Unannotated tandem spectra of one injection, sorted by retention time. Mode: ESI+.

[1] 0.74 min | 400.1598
[90.0553,100],
[91.0542,6],
[105.0723,7],
[119.9692,6],
[132.0763,81],
[136.0604,6],
[137.0464,41],
[138.0507,17],
[144.0635,6],
[166.0923,7],
[175.9466,6],
[192.0607,6],
[239.0155,9],
[362.9146,6]

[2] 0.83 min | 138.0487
[79.0527,4],
[82.0397,35],
[83.0196,10],
[92.0255,6],
[93.9686,3],
[94.0407,54],
[97.0074,4],
[100.0263,4],
[110.0342,100],
[111.0309,5],
[112.0506,8],
[119.0358,84],
[120.0411,4]

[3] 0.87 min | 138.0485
[82.0408,18],
[92.0300,5],
[94.0395,19],
[95.0378,5],
[98.9849,5],
[110.0357,100],
[112.0397,5],
[114.9711,3],
[119.0361,58],
[120.0409,3],
[128.0432,4],
[138.0504,8]

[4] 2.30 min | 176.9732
[78.9973,6],
[84.9594,11],
[91.0539,61],
[95.0068,5],
[106.9959,7],
[119.0470,31],
[123.0480,6],
[130.0652,100],
[133.0546,7],
[135.0074,5],
[148.0713,7],
[149.0255,7],
[158.0611,47]

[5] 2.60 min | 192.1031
[79.0548,3],
[80.9596,3],
[106.0667,12],
[107.0735,14],
[108.0810,12],
[118.0643,3],
[122.0578,4],
[132.0819,3],
[134.0611,20],
[149.0860,8],
[150.0916,29],
[174.0938,7],
[181.0737,3],
[192.1044,100]

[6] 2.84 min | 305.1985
[79.0524,13],
[80.0507,14],
[108.0433,6],
[118.0758,7],
[123.0565,100],
[124.0437,11],
[124.0578,21],
[133.0876,6],
[161.9679,6],
[169.0668,6],
[170.0705,6],
[184.0711,7],
[198.9677,6],
[231.9677,5]

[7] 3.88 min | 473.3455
[79.0529,3],
[81.0624,3],
[86.0962,3],
[114.0651,3],
[117.0781,3],
[172.9932,3],
[174.9303,2],
[180.0182,3],
[211.9859,3],
[225.0997,2],
[228.1332,3],
[229.0221,3],
[470.4233,3],
[473.3473,100]

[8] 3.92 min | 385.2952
[83.0829,10],
[91.0611,11],
[115.9142,14],
[117.0687,10],
[123.0786,9],
[135.1155,12],
[170.8888,15],
[188.9230,9],
[190.0533,13],
[202.1572,10],
[207.0810,12],
[213.1740,14],
[224.0500,9],
[385.2947,100]

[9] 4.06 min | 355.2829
[74.9371,10],
[85.0503,18],
[95.0841,12],
[108.9957,10],
[113.1003,13],
[148.0837,14],
[158.9600,10],
[180.1770,12],
[211.1341,19],
[241.9704,11],
[248.9770,10],
[336.2946,20],
[353.3313,27],
[355.2829,100]

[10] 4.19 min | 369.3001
[85.0270,9],
[124.0838,9],
[124.1076,12],
[130.0714,8],
[130.9963,10],
[167.0350,14],
[208.9396,14],
[218.0888,10],
[219.8968,9],
[224.8645,10],
[235.9252,12],
[325.3451,11],
[337.8194,6],
[369.3018,100]

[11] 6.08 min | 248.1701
[81.0467,9],
[83.0623,11],
[107.0618,11],
[124.0872,100],
[125.0831,10],
[136.1150,6],
[148.0824,6],
[148.9375,7],
[165.1124,28],
[230.1504,7]

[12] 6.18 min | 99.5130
[74.9370,6],
[88.0061,17],
[92.9476,5],
[95.0094,7],
[97.0100,100],
[98.0101,9]

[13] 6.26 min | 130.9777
[85.0365,13],
[86.0962,12],
[90.9469,16],
[96.0142,15],
[98.0078,15],
[104.9510,10],
[106.0150,100],
[119.9561,9],
[120.0303,19]

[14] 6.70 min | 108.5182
[84.0038,22],
[86.0076,26],
[87.0025,40],
[87.0699,11],
[90.9478,19],
[95.0125,29],
[96.0092,100],
[106.0151,21]

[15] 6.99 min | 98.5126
[84.0032,23],
[87.0033,83],
[88.0081,15],
[88.9515,13],
[90.9475,57],
[96.0099,100]

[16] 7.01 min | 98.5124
[76.9310,8],
[77.9968,10],
[86.9034,15],
[87.0050,31],
[88.9532,10],
[90.9474,50],
[95.0111,11],
[96.0091,100],
[96.0451,11],
[96.1188,5]

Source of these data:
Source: Mus musculus
MS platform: maXis
Preparation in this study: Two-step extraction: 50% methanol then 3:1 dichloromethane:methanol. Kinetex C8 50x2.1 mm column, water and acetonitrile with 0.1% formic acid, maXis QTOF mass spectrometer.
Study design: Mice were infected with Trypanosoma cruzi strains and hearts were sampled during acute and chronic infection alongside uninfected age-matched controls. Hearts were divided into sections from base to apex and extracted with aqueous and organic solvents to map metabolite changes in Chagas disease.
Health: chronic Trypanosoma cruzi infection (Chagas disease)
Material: heart tissue
Study: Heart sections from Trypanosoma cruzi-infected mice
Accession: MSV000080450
